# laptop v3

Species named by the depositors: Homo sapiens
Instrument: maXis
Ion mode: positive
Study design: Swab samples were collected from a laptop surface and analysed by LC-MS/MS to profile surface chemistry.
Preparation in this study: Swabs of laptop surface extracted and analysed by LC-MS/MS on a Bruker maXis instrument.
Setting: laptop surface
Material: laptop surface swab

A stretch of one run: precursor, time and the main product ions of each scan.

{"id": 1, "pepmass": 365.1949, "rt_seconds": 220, "mz_array": [51.0336, 118.0816, 123.0418, 124.0474, 131.0907, 147.0495, 167.0699, 186.1385, 189.0833, 197.1032, 221.0402, 222.0865, 234.1508, 251.1206, 263.1122, 279.0773, 293.1451, 322.6578, 348.1800, 349.1972, 363.2097, 365.1920], "intensity_array": [14, 13, 11, 12, 17, 11, 12, 16, 12, 11, 12, 12, 11, 20, 11, 11, 21, 11, 11, 25, 37, 100]}

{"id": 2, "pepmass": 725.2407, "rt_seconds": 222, "mz_array": [133.1049, 139.0408, 143.0968, 147.0867, 157.1059, 175.1102, 181.0521, 203.1104, 227.1399, 243.1448, 255.1713, 263.1524, 283.1717, 289.1758, 295.1630, 317.1777, 365.0773, 367.1898, 409.1835, 429.1647, 470.2476, 725.2440], "intensity_array": [25, 25, 26, 19, 30, 31, 31, 20, 26, 23, 18, 26, 19, 22, 19, 22, 18, 19, 19, 23, 19, 100]}

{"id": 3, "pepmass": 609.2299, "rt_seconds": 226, "mz_array": [107.0511, 137.0580, 167.0700, 171.1239, 173.0604, 177.0645, 181.0497, 182.0539, 205.0874, 287.0882, 309.1653, 349.1977, 351.1716, 367.1094, 385.1297, 391.1181, 410.1316, 411.1473, 412.1470, 413.1441, 453.2615, 609.2288], "intensity_array": [19, 37, 96, 18, 56, 23, 38, 33, 17, 22, 17, 33, 18, 20, 19, 18, 28, 21, 45, 45, 21, 100]}

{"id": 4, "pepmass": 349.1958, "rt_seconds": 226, "mz_array": [93.9189, 101.0603, 111.0798, 121.0429, 123.0764, 133.0654, 135.0810, 137.0548, 145.0616, 147.0447, 160.0891, 183.0749, 194.0554, 219.1406, 223.0789, 225.1596, 233.0872, 252.0583, 288.2093, 319.1600, 347.1859, 349.1992], "intensity_array": [8, 10, 16, 9, 11, 9, 9, 17, 11, 14, 9, 8, 9, 10, 9, 9, 9, 9, 9, 12, 12, 100]}

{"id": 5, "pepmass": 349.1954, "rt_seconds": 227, "mz_array": [105.0682, 119.0863, 129.0239, 156.0915, 163.1064, 165.0843, 173.0529, 174.0680, 176.0464, 195.0992, 197.0560, 199.0437, 207.1362, 230.1639, 249.1385, 251.1257, 291.1570, 293.1763, 333.1945, 347.1891, 347.2211, 349.1969], "intensity_array": [22, 22, 12, 11, 13, 12, 18, 14, 12, 11, 11, 14, 15, 13, 17, 15, 12, 12, 19, 14, 13, 100]}

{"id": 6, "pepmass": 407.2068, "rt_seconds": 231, "mz_array": [122.8544, 145.1048, 149.0310, 166.9951, 191.0974, 196.0691, 217.1729, 233.1175, 251.1250, 252.1257, 279.1606, 291.1555, 293.1355, 299.1677, 309.1741, 349.2061, 365.2302, 379.2491, 389.2010, 405.1861, 405.2222, 407.2069], "intensity_array": [13, 18, 17, 13, 13, 13, 13, 16, 100, 23, 18, 21, 32, 13, 23, 13, 13, 13, 25, 22, 36, 69]}

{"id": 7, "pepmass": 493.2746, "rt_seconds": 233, "mz_array": [115.0547, 119.0871, 128.0606, 129.0689, 134.1188, 159.0790, 161.0951, 165.0918, 170.1651, 171.1158, 179.1011, 220.0831, 267.1545, 287.2006, 335.1835, 377.2012, 395.2573, 415.2437, 435.2301, 457.2763, 491.2603, 493.2771], "intensity_array": [13, 22, 13, 13, 15, 14, 18, 16, 15, 15, 21, 14, 14, 13, 17, 18, 15, 14, 16, 15, 39, 100]}

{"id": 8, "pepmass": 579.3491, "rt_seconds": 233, "mz_array": [137.0607, 177.1082, 179.0843, 184.0726, 195.0926, 225.1135, 233.1445, 249.1512, 267.1552, 281.1101, 299.0984, 303.0786, 323.1856, 335.1800, 353.1004, 365.1408, 383.2337, 481.2622, 561.3391, 577.2523, 577.3272, 579.3480], "intensity_array": [28, 15, 16, 25, 15, 15, 18, 16, 18, 15, 17, 15, 21, 20, 20, 15, 15, 17, 17, 21, 31, 100]}

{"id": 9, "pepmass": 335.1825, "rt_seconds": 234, "mz_array": [99.0769, 112.0836, 121.0054, 123.0438, 124.0405, 128.0610, 129.0666, 149.0015, 160.0888, 161.0992, 168.0628, 171.1209, 175.1869, 184.8301, 197.0694, 201.1039, 208.0831, 213.0662, 249.0645, 276.1775, 333.1751, 335.1845], "intensity_array": [8, 7, 7, 10, 10, 8, 12, 7, 7, 7, 7, 8, 7, 8, 8, 7, 8, 8, 8, 8, 12, 100]}

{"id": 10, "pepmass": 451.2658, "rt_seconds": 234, "mz_array": [151.0424, 151.0729, 153.0825, 175.0745, 175.1119, 210.1477, 218.1287, 245.1418, 249.1104, 251.1249, 261.1318, 265.1422, 277.1402, 309.1652, 335.1445, 335.1759, 393.2198, 433.2595, 434.2689, 449.2065, 449.2458, 451.2658], "intensity_array": [12, 10, 9, 10, 10, 8, 8, 9, 16, 9, 10, 10, 8, 18, 8, 19, 12, 16, 8, 12, 32, 100]}

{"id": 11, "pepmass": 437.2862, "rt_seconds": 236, "mz_array": [119.0426, 120.0557, 134.0887, 151.0768, 152.1367, 156.0911, 157.0166, 166.0248, 167.0692, 204.0754, 215.1434, 219.0562, 219.1076, 235.0958, 372.2732, 377.2274, 378.2265, 414.4113, 416.2227, 419.2804, 435.2362, 437.2863], "intensity_array": [4, 4, 4, 4, 3, 3, 3, 3, 6, 4, 4, 4, 3, 6, 4, 6, 5, 4, 4, 7, 27, 100]}

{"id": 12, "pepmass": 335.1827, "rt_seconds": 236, "mz_array": [91.0532, 109.0666, 116.0634, 119.0493, 120.9990, 121.0230, 135.0415, 137.0532, 137.0849, 141.0925, 146.0648, 147.0349, 149.0613, 150.0472, 165.0197, 184.0580, 236.0623, 244.0101, 301.1999, 333.1646, 333.2057, 335.1833], "intensity_array": [6, 5, 6, 6, 6, 6, 5, 9, 5, 5, 6, 5, 6, 6, 6, 6, 6, 6, 6, 11, 6, 100]}

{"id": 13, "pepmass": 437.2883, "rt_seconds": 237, "mz_array": [77.0146, 79.9119, 96.9686, 121.0624, 157.0318, 167.0746, 193.0789, 221.1139, 293.1483, 335.1806, 335.1933, 337.1724, 378.2367, 417.2272, 417.2653, 418.1992, 419.2454, 419.2729, 434.2556, 435.2343, 435.3329, 437.2875], "intensity_array": [5, 5, 5, 5, 6, 5, 5, 6, 5, 6, 5, 5, 5, 6, 5, 5, 6, 14, 7, 33, 7, 100]}

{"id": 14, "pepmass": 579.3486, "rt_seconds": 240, "mz_array": [199.0914, 207.1323, 215.1439, 247.0824, 335.1804, 336.1923, 381.2340, 395.2128, 421.2239, 437.2422, 463.2604, 465.2802, 466.2717, 503.2981, 507.2873, 519.3243, 521.2906, 535.2766, 561.3386, 563.3649, 577.3384, 579.3514], "intensity_array": [13, 16, 13, 15, 29, 17, 15, 13, 13, 13, 14, 48, 18, 18, 15, 15, 15, 16, 20, 15, 70, 100]}

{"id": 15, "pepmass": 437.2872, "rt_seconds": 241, "mz_array": [129.8881, 147.0085, 148.1196, 149.0285, 163.0817, 184.0932, 209.0756, 236.1144, 250.1802, 269.0983, 305.1454, 306.1482, 307.1881, 321.1696, 377.2253, 380.2079, 392.2867, 417.2234, 419.2729, 420.2763, 435.2408, 437.2871], "intensity_array": [3, 4, 3, 3, 3, 4, 4, 4, 4, 4, 3, 3, 5, 9, 7, 6, 4, 4, 12, 4, 23, 100]}

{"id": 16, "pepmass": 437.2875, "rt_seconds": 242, "mz_array": [119.0798, 124.0806, 131.0907, 151.0363, 157.1042, 162.0600, 166.0790, 195.1035, 201.0619, 249.1421, 252.1617, 279.1530, 306.1621, 307.1914, 321.1710, 375.2266, 377.2272, 419.2722, 421.2813, 435.2392, 435.3755, 437.2885], "intensity_array": [6, 4, 4, 8, 4, 4, 5, 4, 5, 5, 6, 7, 5, 6, 6, 6, 6, 8, 4, 37, 4, 100]}

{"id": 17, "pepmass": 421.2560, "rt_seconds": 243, "mz_array": [151.1160, 157.0933, 159.0812, 167.0721, 173.0576, 179.0782, 180.0953, 190.0649, 193.0762, 207.0808, 208.0892, 222.0850, 229.0580, 245.1484, 250.1415, 335.1851, 364.2005, 386.2491, 387.2032, 405.2204, 419.2427, 421.2562], "intensity_array": [13, 14, 9, 15, 12, 9, 11, 10, 14, 12, 11, 9, 14, 14, 14, 11, 9, 9, 12, 9, 59, 100]}

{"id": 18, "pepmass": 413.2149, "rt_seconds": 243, "mz_array": [77.9177, 103.0519, 105.0724, 115.0503, 117.0682, 119.0838, 131.0867, 149.0940, 157.1051, 161.1005, 163.0793, 165.0223, 167.0669, 172.1183, 181.0505, 182.9657, 189.0990, 197.0513, 214.0632, 410.2574, 411.2734, 413.2136], "intensity_array": [12, 11, 18, 20, 19, 12, 17, 22, 11, 11, 20, 16, 22, 13, 18, 12, 11, 12, 13, 25, 13, 100]}

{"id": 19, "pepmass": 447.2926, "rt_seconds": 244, "mz_array": [91.0581, 143.0857, 151.0409, 177.0538, 183.1106, 185.1331, 189.0878, 193.1186, 205.1194, 217.1488, 249.1116, 251.1289, 251.1593, 253.1544, 317.1705, 333.1752, 335.1866, 373.1937, 391.2033, 393.2197, 433.2488, 447.2893], "intensity_array": [14, 8, 10, 11, 12, 9, 9, 11, 9, 11, 9, 12, 9, 10, 8, 11, 22, 10, 9, 17, 10, 100]}

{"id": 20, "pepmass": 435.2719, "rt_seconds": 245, "mz_array": [97.1056, 128.0205, 135.0483, 151.0962, 190.0897, 205.1278, 231.1478, 233.0836, 251.1633, 284.1352, 325.8186, 331.0039, 335.1830, 361.1100, 374.2251, 410.1399, 417.2607, 418.2660, 419.2701, 433.2187, 433.2591, 435.2681], "intensity_array": [4, 4, 4, 5, 4, 6, 4, 5, 5, 4, 4, 5, 11, 5, 5, 4, 8, 5, 10, 14, 8, 100]}

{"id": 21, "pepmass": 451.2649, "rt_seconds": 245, "mz_array": [123.0422, 151.1084, 163.0788, 171.1001, 249.1453, 251.1229, 251.1589, 260.1687, 291.1718, 293.1619, 333.1957, 334.1825, 335.1841, 336.1804, 349.1985, 377.1924, 378.1903, 391.2131, 393.2216, 433.2554, 449.2485, 451.2648], "intensity_array": [9, 8, 9, 9, 8, 21, 15, 7, 8, 8, 15, 8, 50, 22, 8, 14, 7, 7, 12, 18, 40, 100]}

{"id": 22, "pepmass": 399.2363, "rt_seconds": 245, "mz_array": [94.0382, 105.0679, 117.0723, 121.0579, 121.1006, 123.0804, 127.1535, 130.0760, 131.0818, 137.0964, 138.0993, 141.0937, 147.1098, 169.1032, 191.0724, 220.9274, 223.1377, 226.1059, 244.1248, 261.1125, 322.0823, 397.2480], "intensity_array": [52, 52, 66, 55, 62, 55, 61, 100, 57, 58, 67, 52, 65, 55, 60, 53, 60, 58, 54, 55, 54, 65]}

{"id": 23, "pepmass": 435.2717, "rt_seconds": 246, "mz_array": [123.0386, 183.0802, 189.0514, 192.0416, 233.1105, 251.1225, 263.1231, 279.1603, 291.1502, 319.1492, 335.1819, 336.1877, 375.2152, 378.2023, 378.2356, 391.2454, 417.2655, 419.2324, 419.2757, 433.2239, 433.2511, 435.2721], "intensity_array": [4, 4, 4, 4, 4, 5, 3, 4, 4, 3, 12, 4, 3, 3, 5, 4, 8, 5, 4, 7, 7, 100]}

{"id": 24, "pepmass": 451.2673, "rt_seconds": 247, "mz_array": [135.0802, 163.1122, 166.0893, 181.0824, 191.1031, 251.1238, 277.1794, 291.1548, 293.1723, 309.1603, 335.1811, 336.1851, 349.1966, 363.2136, 377.1946, 379.2007, 393.2224, 413.2192, 433.2598, 434.2570, 449.2475, 451.2660], "intensity_array": [10, 9, 11, 10, 10, 11, 10, 9, 15, 13, 74, 16, 9, 11, 12, 9, 17, 9, 27, 11, 43, 100]}

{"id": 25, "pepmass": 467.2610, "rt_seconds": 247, "mz_array": [105.0671, 135.0787, 137.0246, 159.1180, 179.0695, 181.0813, 195.1319, 199.1100, 231.1423, 248.0055, 251.1282, 252.1289, 261.1114, 275.1220, 293.1386, 295.0875, 305.1674, 365.1970, 390.1866, 409.2335, 465.2363, 465.2854], "intensity_array": [35, 21, 14, 13, 13, 17, 14, 14, 16, 13, 100, 24, 22, 31, 22, 14, 22, 16, 13, 17, 21, 39]}

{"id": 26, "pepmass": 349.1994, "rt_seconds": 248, "mz_array": [95.0496, 97.0117, 113.0605, 113.0965, 115.0503, 116.0613, 142.0816, 149.1003, 159.0795, 161.0994, 162.0960, 162.9978, 179.1045, 184.1255, 222.1146, 244.1873, 291.1025, 331.1899, 333.2050, 333.2367, 347.1896, 349.1976], "intensity_array": [5, 6, 11, 5, 6, 10, 5, 6, 5, 7, 6, 6, 6, 6, 6, 5, 5, 6, 10, 6, 10, 100]}

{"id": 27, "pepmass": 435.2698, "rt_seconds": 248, "mz_array": [49.9442, 141.9631, 149.0903, 151.0500, 153.0482, 154.0585, 163.0385, 167.0699, 181.0538, 182.0592, 244.1811, 251.0520, 252.2823, 287.0423, 317.1373, 335.1823, 338.2273, 351.2139, 377.2331, 417.2559, 433.2542, 435.2698], "intensity_array": [3, 3, 4, 3, 4, 3, 4, 7, 5, 3, 3, 3, 3, 3, 3, 6, 3, 4, 5, 11, 10, 100]}

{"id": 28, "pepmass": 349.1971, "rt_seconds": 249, "mz_array": [135.0276, 142.0814, 143.0797, 155.8553, 167.1130, 172.0874, 179.0000, 189.0714, 191.0011, 206.1088, 211.0885, 218.1523, 229.0788, 251.1285, 251.1841, 255.1451, 265.0926, 300.1068, 334.2061, 347.1792, 347.1856, 349.1970], "intensity_array": [13, 13, 14, 13, 12, 12, 15, 13, 12, 13, 14, 13, 13, 14, 17, 12, 14, 14, 21, 19, 16, 100]}

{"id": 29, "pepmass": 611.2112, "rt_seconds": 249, "mz_array": [137.0628, 148.0530, 151.0394, 155.1090, 167.0691, 181.0483, 191.0658, 205.0888, 207.0745, 220.0743, 222.0817, 252.0784, 293.0825, 295.0977, 323.0920, 327.1221, 353.1047, 355.1178, 375.1737, 495.2575, 608.3279, 609.3364], "intensity_array": [65, 32, 42, 30, 53, 42, 100, 38, 65, 31, 37, 38, 34, 44, 71, 35, 48, 40, 33, 35, 39, 44]}

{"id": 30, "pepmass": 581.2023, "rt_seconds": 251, "mz_array": [125.0601, 151.0396, 153.0538, 237.0857, 252.0782, 263.0692, 265.0843, 277.0852, 295.0940, 323.0923, 324.0889, 325.1112, 353.0974, 353.1928, 355.1148, 377.2279, 379.2205, 421.2544, 463.2751, 521.3050, 578.3295, 579.3513], "intensity_array": [23, 17, 18, 14, 20, 12, 13, 13, 30, 36, 18, 14, 12, 13, 20, 14, 13, 13, 23, 14, 17, 100]}

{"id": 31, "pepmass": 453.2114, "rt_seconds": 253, "mz_array": [109.0231, 123.0727, 127.0776, 140.1613, 167.0645, 209.0734, 235.0905, 249.0870, 251.1219, 311.1788, 322.1652, 333.1914, 335.2114, 336.1855, 351.2155, 377.1783, 433.2481, 434.2471, 435.2721, 450.2769, 451.2637, 453.2109], "intensity_array": [7, 7, 8, 8, 10, 18, 18, 11, 9, 10, 11, 11, 17, 9, 8, 9, 23, 9, 10, 8, 93, 100]}

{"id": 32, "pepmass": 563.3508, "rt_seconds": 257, "mz_array": [141.0713, 159.1168, 167.0643, 207.0679, 279.1834, 291.1975, 305.1779, 309.1671, 335.1794, 337.1929, 363.2469, 391.2021, 403.2085, 405.2210, 445.2094, 449.2860, 464.2719, 506.3135, 507.2797, 545.3474, 561.3359, 563.3516], "intensity_array": [10, 10, 9, 9, 8, 8, 8, 8, 13, 10, 9, 8, 8, 8, 8, 9, 10, 10, 9, 8, 27, 100]}

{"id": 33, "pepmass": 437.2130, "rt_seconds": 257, "mz_array": [98.9742, 119.0893, 133.9577, 147.1200, 156.0896, 159.1218, 166.1276, 173.1363, 183.0324, 184.0742, 220.0332, 249.1025, 293.1110, 377.1973, 378.2427, 417.2563, 418.2587, 434.2098, 434.2579, 435.2419, 435.2690, 437.2131], "intensity_array": [10, 10, 10, 13, 16, 14, 10, 11, 10, 10, 11, 15, 11, 12, 12, 10, 14, 15, 21, 83, 100, 40]}

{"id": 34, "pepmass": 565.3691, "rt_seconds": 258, "mz_array": [162.0979, 211.0884, 220.1394, 263.1217, 279.1565, 283.1612, 293.1718, 309.1652, 319.1819, 336.0874, 337.1932, 349.1578, 363.2162, 364.2195, 381.2614, 507.3409, 519.2950, 547.3603, 548.2941, 562.3398, 563.3526, 565.3723], "intensity_array": [6, 6, 7, 6, 7, 8, 6, 6, 6, 6, 8, 6, 5, 6, 6, 6, 5, 7, 6, 10, 60, 100]}

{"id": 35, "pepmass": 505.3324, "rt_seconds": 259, "mz_array": [121.0997, 123.0793, 139.1105, 147.1132, 151.0763, 154.9335, 155.1712, 171.1179, 189.0935, 246.1503, 248.1338, 251.1223, 261.0809, 267.1537, 285.0952, 291.1585, 347.2234, 389.1948, 419.2289, 490.2556, 503.2847, 505.3318], "intensity_array": [8, 6, 6, 8, 7, 5, 5, 5, 5, 5, 5, 8, 6, 17, 6, 6, 7, 5, 7, 6, 12, 100]}

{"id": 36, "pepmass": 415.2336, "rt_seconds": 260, "mz_array": [95.0477, 107.0833, 109.0626, 110.0408, 120.0910, 125.1002, 151.0414, 167.0646, 171.1030, 171.1329, 181.0499, 197.1062, 209.1520, 219.0965, 227.1317, 245.1331, 255.1457, 263.1220, 293.1351, 397.2268, 401.2341, 415.2363], "intensity_array": [10, 18, 9, 9, 10, 16, 9, 11, 100, 13, 20, 10, 11, 10, 19, 9, 11, 10, 14, 13, 13, 9]}

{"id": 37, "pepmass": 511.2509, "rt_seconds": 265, "mz_array": [125.0015, 125.0593, 125.0971, 127.0803, 133.1031, 157.1045, 165.1399, 192.1132, 209.1102, 217.1435, 223.1352, 228.1591, 245.1358, 249.1434, 250.1141, 261.1451, 267.1200, 268.1226, 323.1385, 509.2538, 509.3144, 511.2529], "intensity_array": [10, 10, 12, 10, 12, 10, 10, 10, 10, 11, 10, 10, 11, 11, 12, 13, 27, 16, 26, 21, 13, 100]}

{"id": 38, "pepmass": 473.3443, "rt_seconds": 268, "mz_array": [105.0711, 107.0906, 109.1206, 133.0594, 149.0954, 157.0966, 164.0835, 167.1018, 173.0932, 174.0625, 188.1046, 189.1262, 209.1137, 209.1661, 249.1476, 319.1586, 402.6845, 417.2266, 457.2370, 457.2663, 471.2367, 473.3459], "intensity_array": [20, 15, 16, 21, 23, 22, 14, 14, 13, 17, 13, 14, 17, 13, 14, 26, 14, 15, 18, 20, 20, 100]}

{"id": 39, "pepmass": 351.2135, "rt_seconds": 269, "mz_array": [52.9722, 88.8799, 91.0696, 105.0345, 109.0622, 122.0622, 129.0713, 139.0781, 153.0754, 154.0783, 159.0141, 175.1110, 177.0915, 179.1014, 181.0894, 191.1553, 201.1607, 206.0749, 212.1070, 251.0932, 349.1965, 351.2125], "intensity_array": [15, 14, 17, 14, 14, 14, 15, 18, 16, 15, 14, 14, 14, 14, 16, 17, 15, 14, 14, 24, 29, 100]}

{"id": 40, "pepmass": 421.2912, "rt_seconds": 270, "mz_array": [107.0546, 109.1020, 121.0320, 151.0379, 152.0660, 177.1086, 182.9593, 194.0751, 197.0643, 209.0542, 235.1295, 262.1456, 267.1985, 305.1218, 308.1033, 319.1778, 323.1276, 361.2305, 375.1845, 403.2693, 419.2414, 421.2954], "intensity_array": [12, 11, 11, 11, 11, 11, 12, 12, 12, 15, 12, 13, 16, 15, 12, 12, 16, 25, 12, 23, 100, 63]}

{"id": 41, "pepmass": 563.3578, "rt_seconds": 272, "mz_array": [92.0553, 137.0968, 179.0685, 201.1214, 251.1226, 265.1543, 273.1534, 287.1741, 293.1293, 307.1899, 363.2170, 447.2702, 448.2814, 449.2867, 463.2551, 491.3015, 505.3112, 545.3390, 546.3429, 560.3315, 561.3408, 563.3608], "intensity_array": [6, 6, 6, 6, 11, 6, 6, 8, 8, 7, 8, 7, 10, 15, 6, 9, 8, 10, 7, 8, 37, 100]}

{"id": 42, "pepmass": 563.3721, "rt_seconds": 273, "mz_array": [207.0956, 239.1245, 260.1382, 279.1758, 291.1527, 305.1738, 309.1866, 335.1805, 337.2033, 363.2171, 365.2291, 379.2274, 388.2047, 389.2296, 419.2401, 447.2699, 449.2803, 450.2904, 461.2655, 505.3146, 547.3743, 561.3364], "intensity_array": [18, 13, 13, 15, 19, 19, 14, 13, 13, 20, 21, 17, 13, 13, 15, 17, 24, 19, 17, 18, 14, 100]}

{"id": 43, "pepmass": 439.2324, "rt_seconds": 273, "mz_array": [93.0711, 94.0828, 101.9578, 105.0687, 123.1213, 137.1061, 145.1221, 147.1015, 151.0795, 184.0744, 189.1264, 209.1023, 210.1107, 217.1114, 234.1875, 243.1012, 291.0994, 325.1343, 352.1478, 387.3443, 436.2748, 437.2748], "intensity_array": [24, 15, 14, 21, 14, 14, 14, 14, 21, 13, 14, 16, 14, 14, 15, 16, 13, 16, 14, 15, 100, 54]}

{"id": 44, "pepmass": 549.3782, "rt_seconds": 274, "mz_array": [105.0712, 108.0867, 109.0605, 133.1043, 213.1105, 227.1257, 277.1406, 279.1537, 290.2070, 291.2046, 321.2043, 333.1611, 333.2021, 335.1837, 351.2108, 363.2158, 377.1948, 379.2046, 433.2199, 451.2581, 547.3563, 549.3743], "intensity_array": [10, 12, 11, 12, 14, 12, 14, 9, 14, 9, 10, 10, 14, 43, 13, 11, 12, 10, 10, 11, 58, 100]}

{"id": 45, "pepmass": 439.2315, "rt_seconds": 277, "mz_array": [115.0119, 125.8766, 128.0612, 137.0966, 161.1423, 163.1222, 170.0693, 181.0410, 189.0551, 202.0711, 211.0936, 222.1186, 229.1542, 230.1546, 251.1371, 264.2033, 283.0607, 293.1722, 396.1080, 436.2762, 437.2768, 439.2313], "intensity_array": [18, 22, 18, 18, 18, 18, 19, 21, 19, 22, 25, 22, 18, 20, 18, 18, 19, 18, 22, 49, 22, 100]}

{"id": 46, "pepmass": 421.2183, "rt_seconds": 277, "mz_array": [111.0776, 140.0844, 143.0930, 158.0655, 163.0943, 166.0891, 179.0549, 188.0694, 201.1549, 204.0834, 215.1788, 224.1134, 233.1141, 239.8350, 277.1836, 298.7273, 319.1502, 349.2355, 361.2293, 376.0974, 381.1077, 419.2406], "intensity_array": [7, 7, 7, 6, 7, 7, 8, 6, 6, 8, 8, 7, 14, 7, 8, 7, 13, 7, 9, 7, 7, 100]}

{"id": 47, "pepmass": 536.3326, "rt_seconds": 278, "mz_array": [119.0841, 124.9980, 184.0737, 189.1317, 193.1245, 201.0872, 250.1338, 265.0792, 299.1264, 335.1808, 363.2143, 365.1290, 375.2227, 393.2202, 419.2389, 477.2829, 517.3140, 519.3082, 533.3009, 533.3611, 534.3085, 534.3443], "intensity_array": [19, 45, 100, 15, 23, 15, 18, 15, 30, 24, 15, 17, 15, 31, 41, 28, 27, 18, 33, 16, 37, 43]}

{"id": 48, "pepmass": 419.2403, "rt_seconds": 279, "mz_array": [107.0884, 129.0691, 151.0061, 151.0794, 155.0821, 171.1041, 184.9657, 188.1105, 205.0893, 211.0936, 213.1653, 223.1502, 227.1330, 229.1427, 245.1317, 277.1767, 361.2350, 375.2230, 375.2633, 381.1237, 417.2590, 419.2404], "intensity_array": [3, 3, 3, 3, 4, 6, 3, 3, 4, 5, 3, 3, 9, 4, 5, 3, 6, 4, 4, 4, 10, 100]}

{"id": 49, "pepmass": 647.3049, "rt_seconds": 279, "mz_array": [109.0638, 125.0942, 133.0733, 135.1133, 191.1554, 208.1037, 227.1328, 235.1652, 333.1629, 335.2206, 336.2196, 375.1994, 375.2494, 383.2111, 425.9470, 433.2147, 449.2563, 489.2564, 629.3378, 644.3317, 645.3797, 647.3007], "intensity_array": [8, 9, 6, 8, 7, 8, 8, 9, 13, 26, 13, 12, 7, 7, 7, 7, 6, 6, 6, 8, 11, 100]}

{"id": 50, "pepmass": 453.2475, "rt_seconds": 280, "mz_array": [105.0670, 109.0834, 111.0757, 133.1044, 137.0991, 147.0858, 149.0626, 151.1064, 154.1204, 161.0845, 163.1112, 173.1275, 194.0918, 201.1326, 209.1204, 227.1322, 267.1184, 334.2113, 351.2118, 433.2730, 451.2653, 453.2431], "intensity_array": [35, 19, 23, 32, 23, 26, 18, 24, 19, 19, 32, 20, 28, 23, 43, 20, 23, 20, 30, 20, 88, 100]}

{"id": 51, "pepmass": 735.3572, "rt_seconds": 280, "mz_array": [133.0976, 147.0820, 153.0871, 155.0656, 157.1032, 167.1072, 184.1112, 227.1231, 247.0936, 281.1708, 335.2227, 373.2167, 378.2373, 419.2221, 441.2222, 449.2475, 463.2509, 489.2887, 553.3165, 604.3093, 733.4393, 735.3560], "intensity_array": [14, 11, 17, 14, 14, 12, 18, 12, 12, 12, 18, 12, 13, 13, 11, 16, 21, 12, 13, 12, 18, 100]}

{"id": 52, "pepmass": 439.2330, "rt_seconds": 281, "mz_array": [109.1208, 119.0886, 123.0750, 125.0966, 134.1030, 135.1146, 137.0566, 151.0477, 183.1196, 195.0944, 212.1100, 231.1334, 233.1572, 262.1199, 267.1230, 269.1849, 279.1174, 285.0820, 312.1618, 324.1430, 437.2593, 439.2330], "intensity_array": [19, 17, 15, 16, 15, 24, 19, 16, 15, 16, 17, 18, 19, 17, 16, 16, 16, 16, 16, 15, 23, 100]}

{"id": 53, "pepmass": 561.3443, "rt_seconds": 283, "mz_array": [125.0956, 129.0737, 139.0713, 161.1300, 189.1293, 227.1299, 361.1928, 363.2136, 373.1800, 377.2338, 419.2425, 421.2491, 443.2352, 445.2447, 447.2666, 448.2628, 489.2354, 505.3149, 506.3033, 559.3228, 559.4002, 561.3378], "intensity_array": [13, 14, 15, 14, 13, 27, 15, 15, 20, 19, 20, 17, 15, 16, 35, 20, 14, 27, 16, 58, 18, 100]}

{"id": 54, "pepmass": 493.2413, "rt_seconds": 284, "mz_array": [125.0951, 145.1000, 157.1079, 165.0866, 167.0702, 173.0963, 203.0720, 211.1491, 249.1504, 251.1265, 265.1461, 284.1095, 289.0813, 307.1958, 331.1535, 335.1947, 375.1657, 475.3279, 477.2852, 491.2596, 491.3004, 493.2408], "intensity_array": [7, 7, 6, 8, 13, 6, 6, 8, 7, 8, 7, 6, 6, 5, 8, 7, 5, 6, 6, 8, 12, 100]}

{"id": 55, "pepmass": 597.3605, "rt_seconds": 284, "mz_array": [151.1167, 165.0532, 166.0916, 167.0682, 187.1167, 241.1523, 268.1537, 293.1823, 352.2117, 353.2331, 354.2328, 379.2123, 380.2092, 407.1641, 410.2635, 411.2497, 437.2498, 594.3500, 595.2832, 595.2924, 595.3461, 597.3614], "intensity_array": [22, 19, 23, 22, 21, 21, 21, 19, 19, 65, 48, 43, 22, 28, 26, 20, 24, 20, 19, 19, 63, 100]}

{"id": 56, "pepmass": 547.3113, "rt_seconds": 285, "mz_array": [109.0689, 119.0791, 145.1031, 153.0921, 166.0921, 169.0987, 171.0969, 193.1191, 195.0350, 227.1285, 254.2131, 267.1257, 279.1552, 293.1740, 305.1739, 307.1795, 335.1865, 337.1947, 409.2257, 429.2643, 529.3207, 545.3445], "intensity_array": [22, 20, 24, 23, 22, 20, 35, 22, 20, 29, 26, 32, 33, 24, 21, 22, 24, 21, 24, 20, 20, 100]}

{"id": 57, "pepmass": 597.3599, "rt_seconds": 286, "mz_array": [119.0812, 147.1171, 166.0893, 167.1024, 211.0984, 241.1319, 265.1579, 293.1262, 293.1677, 309.1697, 321.2005, 335.1793, 347.1431, 353.2256, 374.1991, 379.2121, 394.2191, 409.2585, 439.2205, 479.2596, 595.3376, 597.3596], "intensity_array": [10, 14, 15, 12, 17, 10, 11, 13, 15, 11, 12, 21, 11, 19, 11, 18, 11, 17, 13, 10, 32, 100]}

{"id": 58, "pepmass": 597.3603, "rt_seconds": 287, "mz_array": [164.0404, 256.1693, 267.1106, 287.1940, 293.1703, 319.1883, 333.1860, 335.2134, 347.1862, 353.2254, 379.2160, 380.2137, 409.2518, 420.2657, 421.2221, 479.2678, 562.3422, 579.3506, 580.3503, 594.3285, 595.3445, 597.3604], "intensity_array": [7, 8, 7, 7, 6, 7, 6, 6, 7, 10, 10, 6, 6, 7, 8, 7, 6, 9, 7, 6, 19, 100]}

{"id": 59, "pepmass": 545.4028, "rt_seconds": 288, "mz_array": [105.0702, 107.0841, 125.0590, 153.0853, 177.1013, 191.1100, 193.1217, 209.1098, 223.0879, 249.1429, 251.0454, 261.1433, 277.1367, 306.2141, 309.1344, 349.2039, 361.2016, 363.2187, 429.2524, 449.3007, 543.3312, 545.4015], "intensity_array": [10, 9, 10, 10, 9, 9, 11, 9, 8, 12, 11, 9, 11, 8, 12, 11, 9, 13, 10, 10, 16, 100]}

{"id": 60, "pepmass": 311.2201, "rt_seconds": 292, "mz_array": [89.0168, 95.0481, 118.0882, 119.0853, 123.0088, 132.0569, 134.0661, 144.0582, 148.0740, 151.1076, 155.0945, 161.0895, 165.0915, 180.0261, 206.8264, 209.1298, 210.1309, 226.1096, 227.0614, 238.1416, 244.8219, 311.2188], "intensity_array": [8, 8, 9, 9, 9, 10, 8, 9, 8, 11, 8, 10, 8, 8, 9, 8, 8, 11, 8, 9, 9, 100]}

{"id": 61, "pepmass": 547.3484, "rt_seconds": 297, "mz_array": [125.0989, 153.0919, 171.1021, 189.1674, 191.1084, 227.1294, 279.1610, 291.1640, 293.1690, 293.2103, 315.1912, 333.1788, 369.2318, 387.2355, 407.2385, 431.2805, 443.2888, 503.3227, 529.3354, 530.3452, 545.3386, 547.3558], "intensity_array": [16, 10, 26, 8, 7, 8, 12, 9, 8, 7, 8, 7, 12, 16, 7, 9, 7, 7, 12, 13, 37, 100]}

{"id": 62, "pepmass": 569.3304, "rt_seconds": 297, "mz_array": [107.0863, 125.0947, 149.0950, 163.0792, 173.1300, 227.1298, 228.1321, 245.1381, 293.2056, 381.2245, 383.2013, 387.2241, 393.1892, 399.2428, 409.2241, 411.2240, 505.3466, 550.3312, 566.3681, 567.2922, 567.3466, 569.3245], "intensity_array": [27, 23, 23, 25, 22, 33, 24, 24, 27, 20, 24, 22, 24, 21, 20, 23, 24, 22, 31, 30, 53, 100]}

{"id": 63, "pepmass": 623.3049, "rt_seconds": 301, "mz_array": [95.0869, 107.0822, 123.0842, 135.0809, 191.0654, 207.1026, 209.0785, 211.0941, 238.1107, 249.1105, 293.1689, 349.2035, 382.2539, 391.2144, 409.2472, 425.2043, 435.1991, 437.2140, 621.2979, 621.3488, 621.3851, 623.3088], "intensity_array": [12, 10, 12, 16, 9, 10, 15, 13, 11, 9, 10, 11, 9, 16, 17, 11, 20, 19, 12, 13, 24, 100]}
